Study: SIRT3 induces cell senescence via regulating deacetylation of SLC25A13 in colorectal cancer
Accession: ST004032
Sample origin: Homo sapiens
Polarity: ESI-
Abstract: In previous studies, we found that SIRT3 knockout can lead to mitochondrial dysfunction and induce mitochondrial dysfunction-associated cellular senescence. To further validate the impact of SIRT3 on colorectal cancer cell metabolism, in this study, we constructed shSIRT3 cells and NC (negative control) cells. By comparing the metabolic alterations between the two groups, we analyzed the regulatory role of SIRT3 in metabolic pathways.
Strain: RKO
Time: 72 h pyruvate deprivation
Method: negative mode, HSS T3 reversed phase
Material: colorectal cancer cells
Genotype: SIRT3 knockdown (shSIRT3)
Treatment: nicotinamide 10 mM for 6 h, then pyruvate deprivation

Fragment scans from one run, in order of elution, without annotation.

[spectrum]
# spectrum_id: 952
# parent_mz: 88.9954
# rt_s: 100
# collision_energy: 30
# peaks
71.0121:100%
87.0070:82%
60.9913:23%

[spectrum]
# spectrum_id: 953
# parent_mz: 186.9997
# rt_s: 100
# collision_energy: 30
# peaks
115.0189:100%
125.0953:53%
150.0403:31%
141.8663:26%
87.9234:24%
96.9678:17%
125.0703:17%
145.0602:15%
123.9445:14%
127.0493:14%
145.0963:13%
78.9572:12%
159.8771:12%
142.9621:11%
58.0281:10%
151.0450:7%
143.9601:6%
71.0120:6%
169.0605:6%
103.9183:6%
105.9342:5%
61.9865:5%
133.0134:4%
99.9237:3%
126.0987:3%
97.0640:3%
128.0333:3%
68.9078:3%

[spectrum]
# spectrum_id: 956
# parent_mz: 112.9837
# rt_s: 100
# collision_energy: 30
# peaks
68.9940:100%
112.9838:6%
67.5186:5%
96.8346:2%

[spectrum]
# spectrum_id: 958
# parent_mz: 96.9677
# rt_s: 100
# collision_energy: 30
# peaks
78.9572:100%
96.9678:18%
79.9555:2%

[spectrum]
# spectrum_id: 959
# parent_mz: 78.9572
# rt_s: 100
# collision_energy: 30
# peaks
78.9572:100%
63.9607:1%

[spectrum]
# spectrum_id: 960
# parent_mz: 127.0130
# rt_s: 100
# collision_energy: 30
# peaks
127.0131:100%
82.0280:14%
84.0436:7%
62.0132:4%
83.0484:4%
70.0491:4%
83.0120:3%
95.9716:3%
82.9850:3%

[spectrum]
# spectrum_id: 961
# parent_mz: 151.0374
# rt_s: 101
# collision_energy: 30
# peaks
134.0179:100%
127.0332:11%
133.0138:9%
108.0377:7%
109.0217:7%
126.0291:6%
135.0193:5%
107.0344:4%
108.0186:3%
108.0311:2%

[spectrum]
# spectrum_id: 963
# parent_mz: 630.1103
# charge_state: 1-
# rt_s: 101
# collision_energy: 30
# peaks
323.0273:100%
78.9572:36%
96.9678:28%
211.0000:9%
324.0303:6%
280.0218:5%
111.0181:4%
150.9787:3%
138.9786:2%

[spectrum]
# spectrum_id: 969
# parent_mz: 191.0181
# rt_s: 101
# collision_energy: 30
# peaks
111.0069:100%
87.0069:34%
85.0277:21%
191.0182:18%
129.0175:7%
146.9577:5%
90.9317:5%
112.0104:5%
102.9469:4%
57.0328:4%
173.0074:2%

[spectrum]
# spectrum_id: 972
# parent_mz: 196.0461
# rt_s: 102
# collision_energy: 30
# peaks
160.8405:100%
78.9572:29%
152.9028:27%
103.9185:19%
61.9866:13%
150.0408:11%
153.0652:7%
152.8928:6%
128.0333:5%
122.8922:3%

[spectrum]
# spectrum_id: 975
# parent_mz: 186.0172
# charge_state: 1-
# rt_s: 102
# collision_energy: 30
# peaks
150.0403:100%
115.0190:42%
125.0952:25%
114.0225:13%
125.0702:12%
133.0137:12%
99.9239:11%
96.9678:11%
145.0601:11%
127.0492:10%
142.9619:8%
78.9574:8%
145.0963:7%
173.9607:5%
128.0332:5%
169.0596:4%
71.0121:4%
58.0280:2%

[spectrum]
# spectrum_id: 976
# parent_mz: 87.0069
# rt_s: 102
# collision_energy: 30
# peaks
87.0070:100%
70.1482:3%
59.0119:3%
60.0945:2%
51.7706:2%
70.1447:2%

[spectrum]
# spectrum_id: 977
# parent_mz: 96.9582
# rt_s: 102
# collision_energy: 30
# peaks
78.9572:100%
96.9583:74%
79.9555:2%

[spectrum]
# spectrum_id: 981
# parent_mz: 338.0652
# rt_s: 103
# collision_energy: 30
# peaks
96.9678:100%
241.0107:49%
78.9572:47%
128.0335:34%
143.0443:20%
338.0654:19%
272.0878:19%
145.0601:15%
158.9235:13%
181.0603:13%
176.9343:12%
199.0707:11%
74.0230:10%
248.9940:9%
256.0930:9%
291.9938:8%
320.9766:8%
254.0766:7%
123.0547:6%
263.0331:6%
274.1032:6%
150.0403:6%
209.0223:6%
179.0442:6%
138.9783:5%
212.1021:5%
222.9998:5%
86.0229:5%

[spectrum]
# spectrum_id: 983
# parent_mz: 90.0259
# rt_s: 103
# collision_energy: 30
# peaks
90.0259:100%
68.7944:3%
88.0102:2%
72.0153:1%

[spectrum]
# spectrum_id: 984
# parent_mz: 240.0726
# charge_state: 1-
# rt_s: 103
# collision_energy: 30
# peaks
89.0226:100%
150.0405:49%
78.9572:24%
195.9210:13%
221.9267:8%
133.0139:5%
128.0336:5%
103.9185:5%
183.8852:4%
236.8246:3%
151.0432:3%
122.8928:2%
120.8440:2%
189.9469:2%

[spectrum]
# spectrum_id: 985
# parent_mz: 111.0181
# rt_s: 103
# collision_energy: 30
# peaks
111.0181:100%
69.3863:1%
97.0657:1%
67.0286:1%

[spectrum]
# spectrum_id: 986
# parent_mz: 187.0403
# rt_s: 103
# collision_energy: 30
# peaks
187.0404:100%
115.0190:24%
125.0954:16%
150.0403:10%
125.0702:8%
145.0601:8%
127.0495:7%
87.9235:6%
141.8663:6%
145.0964:6%
123.9447:4%
96.9678:4%
78.9571:4%
159.8771:4%
142.9623:4%
58.0281:3%
169.0600:3%
128.0335:2%
143.9605:2%
151.0451:2%
71.0121:2%
61.9866:1%
116.0698:1%
103.9182:1%
143.0808:1%
99.9238:1%
133.0135:1%
105.9340:1%

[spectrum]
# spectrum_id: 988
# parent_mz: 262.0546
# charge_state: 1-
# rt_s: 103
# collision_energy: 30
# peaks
150.0404:100%
89.0226:26%
133.0137:14%
262.0552:4%
151.0447:4%
190.9853:2%
235.0128:2%
172.9749:2%

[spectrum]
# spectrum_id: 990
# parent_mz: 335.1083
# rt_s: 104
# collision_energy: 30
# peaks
89.0226:100%
78.9573:9%
80.9633:9%
234.9790:9%
288.9914:6%
307.0013:3%
186.8640:2%
90.0259:2%
125.0341:2%

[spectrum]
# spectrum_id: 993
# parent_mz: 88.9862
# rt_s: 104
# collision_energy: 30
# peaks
71.0121:100%
87.0070:68%
69.2009:58%

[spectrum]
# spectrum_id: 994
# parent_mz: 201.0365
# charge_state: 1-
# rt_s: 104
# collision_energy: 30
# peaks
89.0226:100%
201.0367:5%
90.0259:2%
110.9681:2%

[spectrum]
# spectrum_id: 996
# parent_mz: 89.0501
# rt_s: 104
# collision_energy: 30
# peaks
71.0121:100%
87.0070:73%
60.9913:37%

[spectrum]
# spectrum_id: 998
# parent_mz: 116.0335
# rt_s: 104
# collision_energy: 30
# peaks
73.0277:100%
99.9239:15%
116.0334:13%
99.0070:9%
74.0229:7%
59.0121:5%
98.0228:4%
72.0436:3%
88.0387:3%
71.0484:2%

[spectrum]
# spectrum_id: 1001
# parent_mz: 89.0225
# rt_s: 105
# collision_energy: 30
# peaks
89.0226:100%
71.0121:3%
87.0068:2%
60.9913:1%

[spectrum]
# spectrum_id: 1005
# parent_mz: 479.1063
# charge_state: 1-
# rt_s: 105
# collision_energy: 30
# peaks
328.0573:100%
358.9870:17%
230.9519:14%
329.0616:10%
238.0790:9%
359.9940:9%
294.0697:8%
78.9572:6%
314.9968:5%
128.0333:5%
250.0801:5%
69.0894:5%
181.0574:5%
306.0751:5%
221.0544:4%
207.0367:3%
323.0272:3%
160.0055:2%
167.0421:2%
143.0437:2%
253.0246:2%
96.9676:2%

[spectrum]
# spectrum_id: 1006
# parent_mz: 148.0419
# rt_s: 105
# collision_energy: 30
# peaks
106.0266:100%
89.0226:59%
121.0275:12%
148.0410:5%
130.0203:4%
90.0258:4%
87.0070:3%
100.0385:3%
126.9023:2%

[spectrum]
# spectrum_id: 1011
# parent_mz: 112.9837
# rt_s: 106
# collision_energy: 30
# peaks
68.9940:100%
112.9837:6%

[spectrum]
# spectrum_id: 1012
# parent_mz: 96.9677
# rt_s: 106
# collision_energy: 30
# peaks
78.9572:100%
96.9675:18%
79.9556:3%

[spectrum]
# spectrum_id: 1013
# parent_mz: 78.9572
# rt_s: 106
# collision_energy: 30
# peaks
78.9572:100%
63.9607:2%

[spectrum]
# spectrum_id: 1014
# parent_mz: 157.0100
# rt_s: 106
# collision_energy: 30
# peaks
89.0226:100%
90.0260:3%

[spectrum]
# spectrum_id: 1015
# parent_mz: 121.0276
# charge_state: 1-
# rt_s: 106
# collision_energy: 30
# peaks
121.0277:100%
94.0280:21%
61.9866:3%
108.0197:1%
66.0079:1%
93.0327:1%
66.0330:1%

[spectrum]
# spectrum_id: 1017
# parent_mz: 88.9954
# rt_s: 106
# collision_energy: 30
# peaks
60.9913:100%
71.0120:95%
87.0069:62%

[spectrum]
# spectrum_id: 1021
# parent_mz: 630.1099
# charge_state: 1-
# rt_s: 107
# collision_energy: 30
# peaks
323.0274:100%
78.9572:36%
96.9678:24%
210.9999:8%
324.0305:6%
280.0213:5%
111.0182:4%
150.9783:3%
138.9785:3%

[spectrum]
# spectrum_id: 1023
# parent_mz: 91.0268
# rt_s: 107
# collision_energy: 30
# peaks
91.0267:100%
89.0110:2%
73.0160:2%
62.9954:2%
65.0126:1%

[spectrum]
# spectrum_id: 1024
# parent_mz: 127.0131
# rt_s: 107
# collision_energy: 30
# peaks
127.0131:100%
82.0281:36%
84.0436:12%

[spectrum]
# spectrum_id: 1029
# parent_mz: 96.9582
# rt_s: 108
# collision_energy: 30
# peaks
78.9572:100%
96.9583:90%
79.9555:3%

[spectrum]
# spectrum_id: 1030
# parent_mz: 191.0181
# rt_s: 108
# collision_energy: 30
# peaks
111.0069:100%
87.0069:34%
85.0277:23%
191.0181:20%
102.9470:14%
129.0175:8%
112.0103:5%
146.9370:5%
57.0329:4%
173.0074:2%
146.9576:2%

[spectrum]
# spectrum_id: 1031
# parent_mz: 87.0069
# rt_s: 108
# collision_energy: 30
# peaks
87.0069:100%
59.0121:6%
69.4030:3%
69.4061:2%
62.3166:1%
50.6110:1%
51.2118:1%
62.8804:1%
65.8492:1%

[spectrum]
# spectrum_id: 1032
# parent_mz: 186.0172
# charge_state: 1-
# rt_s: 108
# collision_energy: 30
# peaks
150.0404:100%
125.0954:66%
125.0702:44%
127.0495:43%
128.0335:40%
145.0601:38%
99.9239:27%
115.0190:25%
169.0602:19%
58.0281:16%
78.9573:15%
133.0139:12%
96.9677:12%
142.9620:11%
114.0227:9%
143.0807:5%
173.9604:4%
151.0441:4%
101.0702:4%
59.0121:3%
169.0837:3%

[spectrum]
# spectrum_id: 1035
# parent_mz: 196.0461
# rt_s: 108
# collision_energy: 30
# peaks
160.8404:100%
128.0334:80%
152.9035:44%
78.9572:20%
152.8922:17%
103.9184:11%
150.0403:10%
153.0652:4%
153.0908:2%
124.0054:2%
151.0591:2%
129.0372:2%
124.0382:2%

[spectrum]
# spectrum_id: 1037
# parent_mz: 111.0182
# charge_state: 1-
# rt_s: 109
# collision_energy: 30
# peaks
111.0181:100%
68.0124:1%
99.1288:1%
100.0112:1%

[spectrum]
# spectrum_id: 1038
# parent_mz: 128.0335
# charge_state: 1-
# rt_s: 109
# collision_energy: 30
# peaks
128.0335:100%
85.0277:4%
82.0279:3%
101.0225:1%
84.0433:1%

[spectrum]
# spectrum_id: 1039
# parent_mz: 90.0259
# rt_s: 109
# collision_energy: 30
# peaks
90.0259:100%
72.0154:3%
88.0102:2%
60.9912:1%
61.9950:1%

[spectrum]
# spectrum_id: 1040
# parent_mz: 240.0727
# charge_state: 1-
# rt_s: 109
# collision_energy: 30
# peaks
128.0335:100%
89.0226:92%
78.9572:78%
150.0403:41%
195.9232:35%
103.9182:16%
183.8847:14%
96.9676:11%
150.9231:9%
122.8924:8%
152.9028:8%
221.9265:5%
111.0183:4%
111.0307:4%
133.0139:3%
129.0368:3%
196.8934:3%
151.8955:3%
160.9522:3%
153.0286:3%
222.9511:2%
155.0078:2%
189.9465:2%
55.0294:2%
171.1242:2%

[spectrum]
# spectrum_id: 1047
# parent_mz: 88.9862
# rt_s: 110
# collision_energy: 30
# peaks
87.0071:100%
71.0120:79%
60.9913:70%
88.9864:31%

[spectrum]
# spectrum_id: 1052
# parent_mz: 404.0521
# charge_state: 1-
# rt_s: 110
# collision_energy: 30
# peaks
96.9583:100%
306.0755:6%
143.0446:3%

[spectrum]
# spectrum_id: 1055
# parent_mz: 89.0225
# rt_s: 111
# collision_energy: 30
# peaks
89.0226:100%
60.9913:4%
71.0121:4%
87.0070:2%
69.0862:1%

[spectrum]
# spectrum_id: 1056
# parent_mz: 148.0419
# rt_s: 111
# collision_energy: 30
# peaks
89.0225:100%
68.0924:79%
106.0265:70%
121.0278:48%
148.0405:17%
100.0387:16%
130.0207:10%
143.1494:8%

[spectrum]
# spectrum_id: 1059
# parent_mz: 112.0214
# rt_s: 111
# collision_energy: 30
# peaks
68.9940:100%
112.0215:7%

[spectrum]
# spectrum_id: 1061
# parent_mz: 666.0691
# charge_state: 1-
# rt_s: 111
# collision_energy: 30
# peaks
358.9868:100%
359.9936:29%
314.9970:26%
230.9519:20%
232.9434:9%
237.0193:8%
271.0070:6%
214.9329:6%
228.9491:6%
187.9693:4%
262.9422:4%
170.9431:4%
215.9405:3%
281.0083:3%
103.9186:3%
256.9680:2%
185.9544:2%
315.9987:2%
